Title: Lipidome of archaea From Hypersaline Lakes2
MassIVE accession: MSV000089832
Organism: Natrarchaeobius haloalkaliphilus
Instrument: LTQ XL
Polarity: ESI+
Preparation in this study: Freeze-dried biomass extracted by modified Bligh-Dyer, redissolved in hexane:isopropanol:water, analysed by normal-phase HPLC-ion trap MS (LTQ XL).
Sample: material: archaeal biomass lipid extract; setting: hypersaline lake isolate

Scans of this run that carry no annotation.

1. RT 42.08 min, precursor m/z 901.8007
# Abundant (>25%)
884.6777	883.6860	869.7468
# Less abundant (5-25%)
870.7484	249.0523
# Low abundance (<5%)
881.7278	867.6911	734.7318	733.6566	231.0912	217.0907

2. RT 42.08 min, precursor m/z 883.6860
# Abundant (>25%)
603.5369	585.3590	529.3309	337.3705	249.0837
# Less abundant (5-25%)
586.5679	530.3660	449.5210	338.4121	231.0650	217.0472
# Low abundance (<5%)
865.4319	809.8251	653.5631	635.5677	604.4977	571.4299	491.5714	450.3823	373.2712	358.2958	357.3558	355.4330	339.3444	335.2322	305.2271	250.0854	197.2234	183.2270

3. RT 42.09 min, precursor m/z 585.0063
# Abundant (>25%)
459.0086	450.4741
# Less abundant (5-25%)
564.4357	563.2182	541.1525	459.9844	399.9287	377.7424	356.0029	353.1898	341.2699	333.8347	309.3843	265.2465	243.1530	221.1239	199.2079	177.1985	133.1444
# Low abundance (<5%)
561.4803	547.5919	540.1934	520.4831	509.9516	451.4763	447.5169	443.9366	421.2487	397.4200	386.4056	384.8429	355.2243	317.9047	297.2993	295.7542	222.0273

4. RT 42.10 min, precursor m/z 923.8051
# Abundant (>25%)
921.8287	905.8013	892.8214	891.7692	811.7842	756.7390	755.7726	675.6844	644.4064	643.4730	642.4996	270.9935
# Less abundant (5-25%)
920.8848	906.7736	893.7519	812.7304	757.6721	676.7632	645.4586	641.4420	625.3625	457.4561	363.1487	289.1548
# Low abundance (<5%)
907.7507	903.7186	889.6494	830.8967	829.8729	813.7867	753.6771	677.8581	458.4133	364.1924	272.0079	209.1405

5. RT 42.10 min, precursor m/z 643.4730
# Abundant (>25%)
363.1387
# Less abundant (5-25%)
625.5011	611.4125	531.4654	457.5190	365.2172	364.2272	289.1858	271.1157	209.1482
# Low abundance (<5%)
626.5298	624.6392	609.5184	532.5950	530.5046	475.5190	459.5167	458.3963	456.5093	257.1853	211.1882

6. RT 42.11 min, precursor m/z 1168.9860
# Abundant (>25%)
1152.7910	1151.7969
# Less abundant (5-25%)
1153.9249	1150.8148	1149.8368	573.3012	529.3769	385.3057	341.3702	309.2813
# Low abundance (<5%)
1148.8066	1121.6252	1120.6420	1119.5253	1107.7039	1101.5959	1100.5190	1099.5962	1033.6003	1031.7095	900.5069	899.6459	869.7080	749.5304	705.4748	661.4676	618.4872	617.4482	605.4057	485.3618	441.3701	397.3963	355.3905	353.3013	297.3409	265.2926

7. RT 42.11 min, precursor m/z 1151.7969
# Abundant (>25%)
1125.7516	1107.5804	1105.9386	1064.4424	1063.7295	1045.4810	958.6024	899.6225	869.5952	823.5159	755.4837	750.8669	749.7123	705.3865	661.5208	573.4095	530.2916	529.3837	485.3143	441.2386	399.3868	397.2008	385.3153	353.2321	311.3376	309.1775	265.1747
# Less abundant (5-25%)
1133.2781	1070.8636	932.4737	931.5226	843.5770	650.3530	649.5984	443.3304	339.7179

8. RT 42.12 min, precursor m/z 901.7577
# Abundant (>25%)
884.7029	883.6082	869.6885
# Less abundant (5-25%)
870.6904	249.1024
# Low abundance (<5%)
881.6125	867.6694	734.7414	733.6630	603.4008	529.4288	231.1041	217.0793

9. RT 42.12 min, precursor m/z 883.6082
# Abundant (>25%)
603.4946	585.4370	529.4022	249.0783
# Less abundant (5-25%)
586.4573	571.3560	530.3968	435.4133	231.1240	217.1448
# Low abundance (<5%)
866.9234	851.6386	654.6301	653.7977	653.1537	651.6149	636.6130	635.6397	633.7763	605.4439	604.5771	491.4178	373.2205	355.0649	339.2673	305.0244	281.3060	250.1161	235.1985	211.1265	179.1235	175.0693

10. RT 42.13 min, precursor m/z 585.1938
# Abundant (>25%)
459.5062	458.8140	450.4805	355.9457
# Less abundant (5-25%)
564.5270	563.0355	541.0169	399.8333	385.4483	377.7505	341.3447	333.9473	317.7376	309.2117	295.7195	265.2685	243.1140	229.7664	221.1555	207.8726	177.1998	133.0518
# Low abundance (<5%)
576.5272	561.5080	541.7349	491.5338	473.3929	421.8548	415.0844	397.3244	378.4276	356.8168	353.2542	274.2439	229.1465	222.2646

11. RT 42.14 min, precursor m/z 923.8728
# Abundant (>25%)
921.8388	905.7115	892.7820	891.7087	811.7772	756.7847	755.8122	676.8533	675.7997	644.4131	643.4786	270.9838
# Less abundant (5-25%)
907.8616	906.8709	893.8716	812.7626	757.8818	645.4839	642.6923	641.4929	625.4744	458.3350	457.4109	363.1498	289.1272
# Low abundance (<5%)
890.8292	889.6371	830.7554	829.9084	813.8869	753.8418	737.9852	677.8857	673.7570	272.0123	209.0674

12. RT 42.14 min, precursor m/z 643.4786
# Abundant (>25%)
457.3890	364.1284	363.1226	271.0934
# Less abundant (5-25%)
625.5399	613.4603	612.4152	611.4606	531.4445	475.3387	458.5210	364.9664	209.0809
# Low abundance (<5%)
641.4586	626.5015	610.7363	551.7299	533.4509	532.6064	476.0474	459.7054	345.1656	289.0580	272.2769	211.1830	210.1278	195.0391

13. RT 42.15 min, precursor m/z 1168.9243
# Abundant (>25%)
1152.7666	1151.6584
# Less abundant (5-25%)
1153.8682	1149.7507	385.3445	341.3279
# Low abundance (<5%)
1121.5325	1120.6609	1119.7466	1107.7640	1099.7717	1064.8558	1063.9380	1033.7473	1032.7358	1031.6396	941.8160	899.5086	843.8654	793.6133	781.7231	661.4959	649.4535	617.4561	573.3654	529.4659	486.3784	485.3497	441.4554	429.1082	397.3969	386.4577	353.2650	309.1486	297.3680	265.2859

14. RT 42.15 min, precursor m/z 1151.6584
# Abundant (>25%)
1108.0322	1106.0354	1063.9069	1017.7609	899.8655	887.9335	881.6824	838.5377	837.6486	755.4926	750.6304	661.4097	617.4352	573.5170	561.4653	531.4283	529.3334	517.3312	513.4205	485.4265	399.4570	397.2171	385.4044	353.3522	341.4154	309.2958
# Less abundant (5-25%)
1133.9786	1062.6931	1020.0058	811.9072	747.9407	667.4006	618.3851	571.4602	443.4001	409.3746

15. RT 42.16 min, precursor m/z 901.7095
# Abundant (>25%)
884.6768	883.6077	869.6182
# Less abundant (5-25%)
870.8198	249.0424
# Low abundance (<5%)
881.6210	867.5511	733.7143	529.4612	357.2803	231.1482

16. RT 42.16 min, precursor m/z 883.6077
# Abundant (>25%)
603.4149	585.4236	529.3201	337.3577	249.0737
# Less abundant (5-25%)
586.4240	571.3502	530.4441	449.4951	231.0358	217.0625
# Low abundance (<5%)
864.7637	851.6055	843.4765	800.1650	653.6476	604.5364	601.6943	600.7231	572.5296	492.4858	491.5577	450.5502	436.3487	435.3807	373.3541	358.3654	355.0859	339.3862	305.2968	277.2528	263.2080	250.0401	227.1125	193.2027	179.1707

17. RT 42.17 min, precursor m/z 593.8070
# Abundant (>25%)
585.2359
# Less abundant (5-25%)
586.2263	584.1823	459.0544
# Low abundance (<5%)
576.7757	575.6794	564.4813	563.2262	541.3047	460.0783	451.0112	450.3394	443.7490	421.7495	399.8741	385.4004	378.0851	356.0017	341.3875	273.9094	251.7271	221.2295	177.1868	133.1673

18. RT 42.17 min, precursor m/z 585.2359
# Abundant (>25%)
459.0761
# Less abundant (5-25%)
564.5128	563.3834	541.1646	428.4063	399.7777	385.3276	378.3486	377.6795	355.7641	353.2846	341.3615	333.6907	295.7405	243.3014	229.7363	199.2313	177.1920	133.0815
# Low abundance (<5%)
576.4101	562.4316	561.4850	554.1102	552.7291	531.9846	459.9356	451.5478	447.4921	421.8148	397.3762	386.3480	356.3903	334.3023	297.3259	265.2983	228.8388

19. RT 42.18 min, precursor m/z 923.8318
# Abundant (>25%)
905.7288	892.7597	891.7695	811.8265	756.7258	755.6617	675.8464	644.4557	643.4367	642.4214	271.0621
# Less abundant (5-25%)
921.8076	920.8432	907.6506	906.7318	893.7587	889.7947	829.8660	812.8788	757.6596	676.9084	645.5696	641.4045	625.5821	457.4162	364.1606	363.1710	289.0619
# Low abundance (<5%)
902.7412	830.8117	813.7903	737.8414	677.8347	458.5618	272.1311	209.1299

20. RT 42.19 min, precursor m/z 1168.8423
# Abundant (>25%)
1152.8373	1151.7771	1149.7393
# Less abundant (5-25%)
1150.9576	1031.5962	385.3210	353.2614	309.2108	265.2907
# Low abundance (<5%)
1153.8279	1121.7039	1120.7015	1119.6259	1107.7582	1100.6233	1099.4058	1063.7921	1033.6926	1032.5571	1019.7493	957.5681	941.6897	899.6336	793.4521	749.4874	705.3168	661.5761	649.1877	617.4571	573.4006	529.4650	485.3013	441.2878	397.2900	386.4316	341.4003

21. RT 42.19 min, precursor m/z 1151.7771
# Abundant (>25%)
1131.4587	1108.7095	1107.7793	1105.9351	1063.8726	1019.8640	931.5876	900.5192	899.5190	793.6404	781.3244	737.5552	723.8508	705.5146	649.3638	617.5914	573.4460	529.3187	485.4090	441.2625	397.3671	385.2363	353.3854	341.0140	309.2585	265.3019
# Less abundant (5-25%)
1064.7312	1061.8052	999.6031	943.9028	797.8632	749.5426	661.4185	531.5043	516.7625	311.1666

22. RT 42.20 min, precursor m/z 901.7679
# Abundant (>25%)
884.6900	883.6929	869.7239
# Less abundant (5-25%)
870.7000	249.1400
# Low abundance (<5%)
881.6385	867.7283	734.6364	733.6445	231.0122

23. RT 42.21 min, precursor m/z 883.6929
# Abundant (>25%)
585.3711	529.3546	249.0406
# Less abundant (5-25%)
604.5372	603.3781	586.4766	530.3073	449.4082	357.3328	230.9672
# Low abundance (<5%)
865.7579	852.8654	653.5714	571.6489	491.4586	450.3775	436.3535	435.4000	355.1346	305.1224	250.1747	223.1847	216.9985	183.1284	179.1978

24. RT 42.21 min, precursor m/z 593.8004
# Abundant (>25%)
585.6765	584.9401
# Less abundant (5-25%)
584.0776	459.0949
# Low abundance (<5%)
576.6218	575.5433	564.5803	563.8210	562.9915	541.1537	460.0403	450.5028	443.7032	422.0106	400.1107	385.3147	377.9185	356.3602	355.7131	309.2868	295.8268	273.8071	265.2266	229.8146	221.2488	207.8189	177.1959

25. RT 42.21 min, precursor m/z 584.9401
# Abundant (>25%)
459.0227	450.2750
# Less abundant (5-25%)
564.4451	563.2452	541.2390	540.5906	450.9290	399.8244	385.4052	377.7089	356.0257	354.8979	341.3346	333.9948	317.8417	309.1958	265.2497	243.2847	221.1893	207.7706	199.1955	177.2048	133.0873
# Low abundance (<5%)
561.3619	464.0875	460.2130	436.9731	421.9576	420.7978	398.4168	383.1011	378.3737	376.6688	353.2069	342.2151	195.1474

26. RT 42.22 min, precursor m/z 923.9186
# Abundant (>25%)
921.8440	905.8209	892.8057	891.7322	811.6976	756.7252	755.7119	675.7691	644.4366	643.4670	642.5784	271.0617
# Less abundant (5-25%)
921.0493	907.7484	906.8130	893.9014	812.7982	676.8269	645.4398	641.5474	625.5374	457.4379	363.1636	289.0163
# Low abundance (<5%)
903.8276	889.6648	829.8417	813.8039	757.8335	737.7817	677.8378	626.5432	458.4291	365.1269	364.2144	272.1245

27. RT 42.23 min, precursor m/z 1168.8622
# Abundant (>25%)
1152.8436	1151.8879	1149.6992
# Less abundant (5-25%)
1150.8977	1031.7455	385.3885
# Low abundance (<5%)
1153.7878	1144.3494	1134.5681	1133.4558	1121.9092	1120.8165	1119.5742	1108.6509	1107.7771	1101.7614	1100.7474	1099.6040	1064.7365	1063.6973	1032.7368	899.8154	825.5865	749.5286	705.5972	661.4670	617.4547	573.5745	529.3446	485.3448	441.4044	397.3114	353.3282	341.3828	309.3423	265.2401

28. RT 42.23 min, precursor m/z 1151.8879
# Abundant (>25%)
1107.9214	1107.2866	1105.9331	1062.8735	899.5491	793.5302	711.6655	662.1960	661.4133	617.4605	605.0600	529.3723	487.3235	485.3764	441.3629	397.2960	385.4117	384.7969	353.3499	341.3956	309.3402	265.2714
# Less abundant (5-25%)
1063.7212	973.3125	911.4275	867.5739	799.6483	794.6094	749.8571	737.1381	705.6500	693.8852	649.2794	573.5954	443.5016	383.0792

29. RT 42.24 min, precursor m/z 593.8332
# Abundant (>25%)
585.2180	584.3499
# Less abundant (5-25%)
586.2258	459.1117
# Low abundance (<5%)
577.0840	576.2209	575.4368	564.4105	563.2427	541.2369	532.1067	465.9720	460.0991	450.4995	422.4848	421.7569	400.0051	385.3672	378.1496	356.0243	317.7630	309.3540	251.8807	229.8315	177.2125	133.0738

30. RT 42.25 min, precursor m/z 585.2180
# Abundant (>25%)
459.0194
# Less abundant (5-25%)
564.5037	563.1142	541.1558	459.9495	451.1690	450.3308	399.9947	355.9820	341.3990	333.7840	317.7653	309.3098	273.7004	265.1840	229.7726	221.1916	207.7959	177.1512
# Low abundance (<5%)
576.0701	561.9814	520.3283	447.5034	428.2174	421.8083	414.8993	398.8838	397.3733	383.3780	378.4455	376.8143	354.9585	353.2952	339.3136	243.1391	239.2847

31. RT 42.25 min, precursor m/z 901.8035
# Abundant (>25%)
884.6378	883.7070	869.7239
# Less abundant (5-25%)
870.7302	249.0646
# Low abundance (<5%)
881.7197	867.7507	733.6982	603.4984	529.4339	231.0809	217.0334

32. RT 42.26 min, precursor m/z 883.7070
# Abundant (>25%)
603.5365	585.4595	529.3702	337.4092	249.1337
# Less abundant (5-25%)
586.4800	571.4838	530.3906	449.5110	435.3369	231.1452	217.0725
# Low abundance (<5%)
865.2769	851.6751	653.7402	635.2731	604.5041	587.3507	572.4505	450.4827	436.4101	340.3204	339.3298	250.1584	235.2449	213.1589	211.1567	207.1215	196.1228	193.0554

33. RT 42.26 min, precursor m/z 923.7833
# Abundant (>25%)
923.7947	905.6323	891.7072	755.7266	675.7891	643.5043	642.4800	271.0422
# Less abundant (5-25%)
921.8066	906.7421	892.6920	812.8095	811.7993	756.8133	676.7794	644.5179	641.3681	457.4507	363.0765	289.0322
# Low abundance (<5%)
920.7373	907.7347	903.7515	893.7200	829.8361	757.8299	738.9555	677.8211	645.4722	626.4113	625.4559	458.4249	365.2057	364.1588	272.1245	209.1164

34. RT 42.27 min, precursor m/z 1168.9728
# Abundant (>25%)
1152.8169	1151.8821	1150.9574	1149.8073
# Less abundant (5-25%)
1153.8538	1031.7217	573.4593	441.3036	397.2593	385.3480	341.2363	309.3535	265.2106
# Low abundance (<5%)
1120.4822	1108.8601	1101.9265	1100.5369	1099.5614	1063.7786	1033.7458	1032.5770	900.7104	899.6565	837.6346	793.5308	749.4859	737.4886	705.3746	661.5233	649.4277	617.3541	529.4670	485.3406	429.0688	383.4446	353.1375

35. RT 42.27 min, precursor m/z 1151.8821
# Abundant (>25%)
1107.9150	1107.1626	1105.9103	1064.0725	1063.4041	1061.7133	1019.8110	899.6416	869.0500	825.4895	799.6425	797.7451	753.5312	749.5486	736.6526	705.5098	661.5038	617.6253	573.4338	531.4770	529.3294	485.3914	441.4393	397.3071	385.4233	383.1902	353.2792	341.3514	309.3616	265.2324
# Less abundant (5-25%)
1131.6615	931.7073	811.6229	798.4607	793.3005	737.4805

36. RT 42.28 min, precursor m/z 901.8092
# Abundant (>25%)
884.6662	883.6573	869.6743
# Less abundant (5-25%)
870.7165	249.0571
# Low abundance (<5%)
881.6655	867.6921	734.7280	733.5563	529.4086	231.0235

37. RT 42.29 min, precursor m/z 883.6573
# Abundant (>25%)
585.4359	529.3744	249.1238
# Less abundant (5-25%)
863.7170	604.4955	603.5696	586.3441	530.3317	449.4597	357.3660	231.1382	217.0526
# Low abundance (<5%)
865.0257	852.0351	653.6675	583.4854	571.3043	450.6833	435.4445	373.3957	358.3300	355.3201	340.1985	305.2899	250.1739	221.2507	213.1695	211.1943	207.1887	175.0639

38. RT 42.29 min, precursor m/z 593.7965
# Abundant (>25%)
585.2086	584.2044
# Less abundant (5-25%)
586.1702	459.0624
# Low abundance (<5%)
577.2626	576.4473	575.4680	564.4482	563.2935	541.1998	459.9554	450.4755	443.8745	421.7226	399.7948	385.1860	377.7400	361.8192	355.8255	355.0045	341.4070	339.6958	334.0874	317.7506	295.7862	273.8546	265.1696	229.7875	221.2048	133.1715

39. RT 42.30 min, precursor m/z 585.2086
# Abundant (>25%)
459.5098	458.8364	450.4893
# Less abundant (5-25%)
564.4903	562.6752	541.2360	540.2048	415.1155	406.2285	399.8115	398.7311	397.4257	385.2717	377.8518	377.0064	356.4090	355.7281	354.8279	353.3135	341.3004	333.7672	309.2164	295.7919	265.2793	252.2867	243.2526	221.1246	199.1729	177.1751
# Low abundance (<5%)
563.6349	561.6204	547.2227	464.2880	428.6736	421.8899	221.9292

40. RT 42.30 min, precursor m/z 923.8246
# Abundant (>25%)
905.8953	892.7679	891.7510	811.7888	756.7686	755.7528	675.7996	644.5261	643.4357	642.3397	641.3314	363.0833	271.1330
# Less abundant (5-25%)
921.6909	920.8265	907.7261	906.8059	905.2836	893.8060	812.7835	757.8716	676.8498	645.4601	625.5721	457.5407	364.0952	289.1182
# Low abundance (<5%)
903.9585	830.8799	829.7800	813.9254	677.7742	458.4880	365.1779	272.0540	209.1615
